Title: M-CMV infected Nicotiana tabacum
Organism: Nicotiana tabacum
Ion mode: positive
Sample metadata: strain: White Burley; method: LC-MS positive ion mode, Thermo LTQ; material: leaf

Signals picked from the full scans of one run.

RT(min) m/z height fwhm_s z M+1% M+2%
4.67 336.3 5.1e4 2 - - -
4.67 316.3 3.1e4 2 - - -
4.67 337.3 2.9e4 2 - - -
4.67 269.3 2.8e4 3 - - -
4.67 794.4 2.2e4 4 - - -
4.67 653.4 1.7e4 2 - - -
4.67 525.5 1.7e4 7 1 48 -
4.67 338.3 1.7e4 2 - - -
4.67 425.7 1.5e4 5 - - -
4.67 335.2 1.5e4 3 - - -
4.67 791.3 1.3e4 2 - - -
4.67 317.3 1.2e4 3 - - -
4.67 611.5 1.1e4 5 1 56 -
4.67 792.2 1.1e4 2 - - -
4.67 447.5 9.9e3 3 - - -
4.68 268.3 4.5e4 2 - - -
4.68 431.4 3.6e4 2 1 26 -
4.68 313.4 3.2e4 3 - - -
4.68 300.4 2.2e4 31 - - -
4.68 809.0 2.0e4 2 - - -
4.68 539.4 1.4e4 7 - - -
4.68 382.3 1.3e4 3 - - -
4.68 257.3 1.3e4 3 - - -
4.68 445.3 1.3e4 4 - - -
4.68 671.0 1.2e4 4 - - -
4.68 409.5 1.1e4 3 - - -
4.68 92.1 9.4e3 19 - - -
4.68 809.7 1.4e4 2 - - -
4.68 685.4 9.9e3 6 - - -
4.69 471.4 5.1e4 2 1 33 -
4.69 363.4 2.5e4 2 - - -
4.70 412.4 1.1e4 2 - - -
4.71 235.1 3.8e4 2 - - -
4.71 389.4 3.2e4 2 - - -
4.71 473.6 2.4e4 4 - - -
4.71 174.2 2.3e4 4 - - -
4.71 184.2 2.1e4 10 - - -
4.71 295.3 2.0e4 11 - - -
4.71 129.1 1.7e4 39 - - -
4.71 118.1 1.5e4 23 - - -
4.71 576.3 1.4e4 2 - - -
4.71 157.1 1.4e4 13 - - -
4.71 921.2 1.2e4 4 1 32 -
4.71 402.2 1.2e4 1 - - -
4.71 522.4 1.2e4 4 - - -
4.71 191.1 1.1e4 8 - - -
4.71 880.0 1.1e4 6 - - -
4.71 385.4 9.8e3 4 - - -
4.71 411.4 9.6e3 5 - - -
4.72 236.2 1.9e4 7 - - -
4.72 684.2 1.4e4 6 - - -
4.72 581.5 9.6e3 4 - - -
4.72 523.5 2.3e4 3 - - -
4.72 233.3 2.1e4 3 - - -
4.72 224.2 1.7e4 6 - - -
4.72 979.2 1.2e4 2 - - -
4.72 669.6 1.1e4 4 - - -
4.73 223.0 4.8e4 2 - - -
4.73 339.4 4.3e4 2 - - -
4.73 361.4 2.1e4 3 - - -
4.73 543.6 1.9e4 3 - - -
4.73 436.3 1.8e4 4 - - -
4.73 441.4 1.7e4 6 - - -
4.73 557.6 1.1e4 4 - - -
4.73 177.2 1.0e4 9 - - -
4.73 538.3 1.0e4 7 - - -
4.74 338.2 3.5e4 2 - - -
4.74 239.2 2.8e4 3 - - -
4.74 343.3 2.6e4 2 - - -
4.74 690.7 1.4e4 3 - - -
4.74 344.3 1.2e4 4 - - -
4.74 617.5 1.1e4 3 - - -
4.74 878.2 1.0e4 4 - - -
4.75 476.2 3.1e4 2 - - -
4.75 649.6 1.9e4 3 1 48 -
4.75 794.1 1.4e4 5 - - -
4.75 991.0 1.3e4 3 - - -
4.75 688.5 1.3e4 1 - - -
4.75 644.3 1.2e4 3 - - -
4.75 927.7 1.1e4 3 - - -
4.75 564.3 1.1e4 2 - - -
4.75 457.5 1.0e4 6 - - -
4.75 700.2 1.0e4 4 - - -
4.75 370.2 9.7e3 4 - - -
4.75 437.5 1.9e4 3 - - -
4.75 569.6 1.6e4 3 - - -
4.75 822.8 1.4e4 7 - - -
4.75 909.5 1.3e4 1 - - -
4.75 506.5 1.1e4 3 - - -
4.75 469.5 1.0e4 3 - - -
4.75 852.3 9.7e3 6 - - -
4.76 804.8 3.9e4 2 - - -
4.76 173.2 2.6e4 3 - - -
4.76 105.1 2.1e4 7 - - -
4.76 498.5 1.4e4 4 1 46 -
4.77 221.2 4.4e4 2 - - -
4.77 213.2 2.9e4 2 - - -
4.77 215.2 2.6e4 2 - - -
4.77 821.2 2.1e4 3 - - -
4.77 849.5 1.8e4 2 1 76 -
4.77 820.5 1.5e4 4 - - -
4.77 867.4 1.2e4 5 - - -
4.77 880.3 1.2e4 3 1 83 -
4.77 816.3 1.1e4 2 - - -
4.77 883.4 1.1e4 7 1 55 -
4.77 420.3 9.9e3 6 - - -
4.77 474.2 4.6e4 2 - - -
4.77 442.2 3.0e4 2 - - -
4.77 447.4 2.0e4 2 - - -
4.77 822.4 1.8e4 3 - - -
4.77 448.4 1.1e4 4 - - -
4.77 671.7 9.3e3 2 - - -
4.78 567.6 1.1e4 2 1 44 -
4.78 858.3 1.0e4 2 1 60 -
4.79 263.3 3.6e4 2 - - -
4.79 340.5 3.2e4 2 - - -
4.79 384.6 2.0e4 2 - - -
4.79 566.5 1.6e4 4 - - -
4.79 692.6 1.5e4 5 - - -
4.79 968.7 1.5e4 3 - - -
4.79 891.4 1.4e4 3 - - -
4.79 264.3 1.1e4 2 - - -
4.79 565.2 9.5e3 3 - - -
4.79 422.3 3.6e4 2 - - -
4.79 985.5 2.8e4 3 1 68 -
4.79 529.6 2.3e4 3 - - -
4.79 686.3 2.0e4 3 - - -
4.79 345.4 1.7e4 2 - - -
4.79 536.2 1.6e4 3 - - -
4.79 179.3 1.4e4 11 - - -
4.79 885.6 1.4e4 3 - - -
4.80 406.5 3.8e4 2 - - -
4.80 427.5 3.5e4 3 - - -
4.80 882.4 1.3e4 10 - - -
4.80 969.4 1.1e4 4 - - -
4.80 518.2 1.0e4 3 - - -
4.81 214.3 4.9e4 2 - - -
4.81 545.6 2.2e4 3 1 45 -
4.81 990.1 1.9e4 2 1 55 -
4.81 541.6 1.3e4 5 - - -
4.81 421.6 1.1e4 3 - - -
4.82 588.3 2.0e4 4 - - -
4.82 898.7 1.3e4 3 - - -
4.82 965.6 1.2e4 3 - - -
4.82 663.9 1.0e4 3 - - -
4.82 454.3 2.9e4 2 - - -
4.82 527.6 2.7e4 6 1 41 -
4.82 954.5 2.5e4 2 - - -
4.82 993.2 2.2e4 3 1 88 -
4.82 927.2 2.1e4 3 1 56 -
4.82 373.4 1.9e4 3 - - -
4.82 948.7 1.8e4 4 - - -
4.82 459.5 1.7e4 4 - - -
4.82 307.2 1.6e4 3 - - -
4.82 321.4 1.6e4 3 - - -
4.82 926.3 1.5e4 3 - - -
4.82 962.5 1.5e4 4 - - -
4.82 980.4 1.3e4 3 - - -
4.82 925.3 1.3e4 3 - - -
4.82 835.8 1.1e4 2 - - -
4.82 888.8 1.1e4 4 - - -
4.82 923.2 9.8e3 8 - - -
4.83 361.4 2.8e4 3 - - -
4.83 220.2 2.5e4 2 - - -
4.83 982.4 2.0e4 3 1 77 -
4.83 934.8 1.7e4 2 - - -
4.83 997.9 1.3e4 4 - - -
4.83 669.5 1.3e4 5 - - -
4.83 919.1 9.9e3 4 - - -
4.83 772.2 9.8e3 4 - - -
4.84 691.6 2.7e4 6 - - -
4.84 882.0 2.6e4 2 - - -
4.84 293.3 1.9e4 3 - - -
4.84 383.2 1.6e4 2 - - -
4.84 978.8 1.5e4 5 - - -
4.84 974.7 1.4e4 3 - - -
4.84 695.3 1.3e4 3 - - -
4.84 594.5 1.3e4 7 - - -
4.84 904.4 1.2e4 2 - - -
4.84 615.5 1.2e4 3 - - -
4.84 879.8 1.0e4 4 1 84 -
4.84 505.5 2.0e4 3 - - -
4.84 377.4 2.0e4 3 - - -
4.84 506.6 1.3e4 5 - - -
4.84 595.4 1.1e4 5 - - -
4.84 572.3 1.0e4 3 - - -
4.84 903.1 9.5e3 2 - - -
4.85 240.2 4.5e4 2 - - -
4.85 461.5 2.0e4 2 - - -
4.85 504.5 2.0e4 3 - - -
4.85 241.2 1.7e4 3 - - -
4.85 496.5 1.5e4 4 - - -
4.85 372.3 1.4e4 3 - - -
4.85 518.5 1.4e4 3 - - -
4.85 558.1 1.4e4 5 - - -
4.85 337.5 1.2e4 3 - - -
4.85 308.4 1.0e4 8 - - -
4.85 497.5 9.3e3 16 - - -
4.86 456.1 2.2e4 2 - - -
4.86 273.3 2.1e4 3 - - -
4.86 531.6 2.1e4 3 - - -
4.86 922.4 1.7e4 4 - - -
4.86 544.4 1.2e4 2 - - -
4.86 464.2 1.2e4 4 - - -
4.86 593.6 3.6e4 2 - - -
4.86 588.4 3.3e4 2 - - -
4.86 445.4 1.5e4 3 - - -
4.86 930.0 1.4e4 3 - - -
4.87 334.3 1.6e4 4 - - -
4.87 587.6 1.3e4 4 - - -
4.87 539.4 1.1e4 12 - - -
4.88 450.3 2.9e4 4 - - -
4.88 540.5 2.5e4 3 - - -
4.88 363.4 1.6e4 3 - - -
4.88 455.3 3.0e4 3 - - -
4.88 350.2 1.5e4 2 - - -
4.88 608.4 1.2e4 3 - - -
4.88 477.3 1.1e4 3 - - -
4.89 541.3 3.8e4 3 - - -
4.89 160.5 2.9e4 2 - - -
4.89 521.4 1.9e4 5 - - -
4.89 538.3 1.3e4 6 - - -
4.89 610.3 1.2e4 12 - - -
4.89 603.7 1.0e4 4 - - -
4.89 617.8 9.8e3 5 - - -
4.90 502.0 1.3e4 3 - - -
4.90 581.5 1.1e4 5 - - -
4.90 732.7 1.0e4 6 - - -
4.91 726.2 1.9e4 2 - - -
4.91 619.9 1.5e4 2 - - -
4.91 582.6 1.4e4 3 - - -
4.91 731.7 1.3e4 3 - - -
4.91 648.5 1.0e4 12 - - -
4.91 377.4 3.1e4 3 - - -
4.91 585.4 1.6e4 2 1 60 -
4.91 626.6 9.5e3 7 - - -
4.92 372.2 3.4e4 5 - - -
4.92 531.6 2.5e4 2 1 37 -
4.92 461.5 2.4e4 3 - - -
4.92 439.2 1.7e4 2 - - -
4.92 986.3 1.5e4 5 - - -
4.92 189.1 1.2e4 9 - - -
4.92 390.6 1.1e4 4 - - -
4.93 286.5 3.6e4 2 - - -
4.93 223.1 3.4e4 2 - - -
4.93 523.4 3.1e4 3 - - -
4.93 322.2 2.2e4 2 - - -
4.93 413.4 2.0e4 4 - - -
4.93 381.4 1.6e4 6 1 41 -
4.93 880.3 1.4e4 2 - - -
4.93 462.3 1.3e4 7 - - -
4.93 599.2 1.3e4 3 - - -
4.93 522.3 1.3e4 5 - - -
4.93 518.2 1.1e4 3 - - -
4.93 623.5 9.7e3 3 - - -
4.93 529.6 4.8e4 5 1 38 -
4.93 524.3 2.2e4 4 - - -
4.93 396.3 2.0e4 2 - - -
4.93 408.4 9.8e3 8 - - -
4.94 195.2 4.0e4 2 - - -
4.94 762.8 2.3e4 2 - - -
4.94 501.4 1.2e4 4 - - -
4.94 621.3 1.2e4 6 - - -
4.94 541.5 1.2e4 3 - - -
4.94 879.5 1.0e4 2 - - -
4.94 578.3 1.0e4 7 - - -
4.94 378.4 9.8e3 6 - - -
4.94 730.7 9.5e3 4 - - -
4.95 86.3 4.0e4 6 - - -
4.95 313.4 3.3e4 3 - - -
4.95 423.4 1.9e4 2 - - -
4.95 689.5 1.3e4 3 - - -
4.95 458.4 1.2e4 2 - - -
4.95 881.8 1.2e4 8 - - -
4.95 602.4 1.0e4 4 - - -
4.95 438.5 9.7e3 3 - - -
4.95 354.3 4.9e4 3 1 34 -
4.95 450.3 3.2e4 2 - - -
4.95 455.4 3.0e4 2 - - -
4.95 387.4 2.5e4 2 - - -
4.95 779.1 1.8e4 2 1 80 -
4.95 611.3 1.7e4 3 - - -
4.95 263.3 1.6e4 7 - - -
4.95 451.4 1.6e4 3 - - -
4.95 999.7 1.3e4 2 - - -
4.95 432.4 1.2e4 2 - - -
4.95 631.5 1.1e4 8 - - -
4.95 474.6 1.0e4 6 - - -
4.95 640.4 9.7e3 2 - - -
4.96 371.3 5.5e4 2 - - -
4.96 449.3 3.8e4 2 - - -
4.96 686.5 3.0e4 2 1 48 23
4.96 691.5 2.5e4 2 - - -
4.96 471.4 2.2e4 3 1 50 -
4.96 324.3 2.1e4 4 - - -
4.96 555.6 1.8e4 1 - - -
4.96 270.3 1.5e4 5 - - -
4.96 733.9 1.3e4 6 - - -
4.96 788.0 1.3e4 3 - - -
4.96 612.3 1.2e4 5 - - -
4.96 582.6 1.1e4 3 - - -
4.96 446.4 1.1e4 2 - - -
4.96 470.2 1.0e4 3 - - -
4.96 673.7 9.9e3 14 - - -
4.97 599.6 4.3e4 3 1 37 28
4.97 370.3 1.9e4 4 - - -
4.97 842.4 1.6e4 4 - - -
4.97 904.3 1.4e4 4 - - -
4.97 233.3 1.3e4 5 - - -
4.97 881.0 1.0e4 3 - - -
4.97 469.4 9.8e3 11 - - -
4.97 390.6 5.1e4 2 - - -
4.97 353.4 4.8e4 4 - - -
4.97 542.1 3.6e4 2 - - -
4.97 396.2 3.0e4 2 - - -
4.97 368.3 1.5e4 3 - - -
4.97 486.3 1.1e4 6 - - -
4.97 412.4 1.1e4 10 - - -
4.98 525.5 2.6e4 6 1 54 -
4.98 543.5 2.5e4 3 - - -
4.98 242.3 1.3e4 3 - - -
4.98 219.2 1.3e4 4 - - -
4.98 519.6 1.2e4 3 - - -
4.98 536.2 1.2e4 11 - - -
4.98 882.7 1.2e4 3 - - -
4.98 443.4 1.1e4 18 - - -
4.98 537.3 1.1e4 18 - - -
4.98 575.4 1.0e4 4 - - -
4.99 258.3 3.0e4 2 - - -
4.99 569.6 2.1e4 2 1 52 -
4.99 584.6 1.1e4 3 - - -
4.99 583.5 1.0e4 15 - - -
5.00 235.1 3.2e4 4 - - -
5.00 342.3 2.8e4 3 - - -
5.00 364.3 1.8e4 2 - - -
5.00 854.5 1.7e4 4 - - -
5.00 315.6 1.3e4 6 - - -
5.00 564.3 1.2e4 5 - - -
5.00 441.4 1.1e4 13 - - -
5.00 861.7 9.9e3 5 - - -
5.00 996.2 2.7e4 4 - - -
5.00 617.4 1.7e4 2 - - -
5.00 464.5 1.4e4 6 - - -
5.01 485.4 1.7e4 7 - - -
5.01 604.6 1.1e4 5 - - -
5.01 633.6 1.0e4 3 - - -
5.01 628.2 9.5e3 2 - - -
5.02 456.2 3.2e4 1 - - -
5.02 461.5 3.1e4 3 1 40 -
5.02 457.4 2.3e4 3 1 21 -
5.02 881.4 2.1e4 3 - - -
5.02 995.7 1.9e4 3 - - -
5.02 505.5 1.9e4 4 - - -
5.02 767.5 1.2e4 3 - - -
5.02 675.7 1.2e4 8 - - -
5.02 766.2 1.1e4 3 - - -
5.02 613.2 9.5e3 4 - - -
5.03 266.1 3.5e4 2 - - -
5.03 271.3 2.6e4 5 - - -
5.03 237.2 1.7e4 10 - - -
5.03 815.7 1.6e4 4 1 63 -
5.03 520.3 1.4e4 7 - - -
5.03 290.3 9.4e3 8 - - -
5.03 345.4 5.3e4 3 - - -
5.03 244.1 3.8e4 2 - - -
5.03 669.6 2.5e4 3 1 53 -
5.03 411.3 1.0e4 18 - - -
5.03 759.5 9.6e3 3 - - -
5.04 251.2 5.5e4 2 1 19 -
5.04 663.7 1.5e4 7 - - -
5.04 573.3 1.4e4 7 - - -
5.04 246.2 1.3e4 21 - - -
5.04 852.9 1.2e4 6 - - -
5.04 592.8 1.1e4 5 - - -
5.05 418.5 2.7e4 3 - - -
5.05 711.4 1.8e4 6 - - -
5.05 904.8 1.5e4 5 - - -
5.05 810.4 1.2e4 3 - - -
5.05 851.9 1.1e4 2 - - -
5.05 860.7 1.1e4 5 - - -
5.05 298.4 5.5e4 3 - - -
5.05 365.4 4.3e4 3 1 30 -
5.05 284.4 3.8e4 2 - - -
5.05 792.8 2.2e4 2 - - -
5.05 299.3 2.0e4 3 - - -
5.05 419.4 1.3e4 5 - - -
5.05 707.5 9.4e3 2 - - -
5.06 437.4 3.3e4 2 1 40 -
5.06 990.7 2.2e4 3 1 58 -
5.06 638.4 1.9e4 3 1 47 -
5.06 421.4 1.9e4 3 - - -
5.06 349.4 1.6e4 3 - - -
5.06 336.4 1.4e4 3 - - -
5.06 625.5 1.2e4 7 - - -
5.06 769.6 1.2e4 8 - - -
5.06 482.6 1.1e4 8 - - -
5.06 613.5 1.1e4 2 - - -
5.06 611.3 1.1e4 6 - - -
5.06 773.7 1.0e4 6 - - -
5.07 257.2 4.1e4 2 - - -
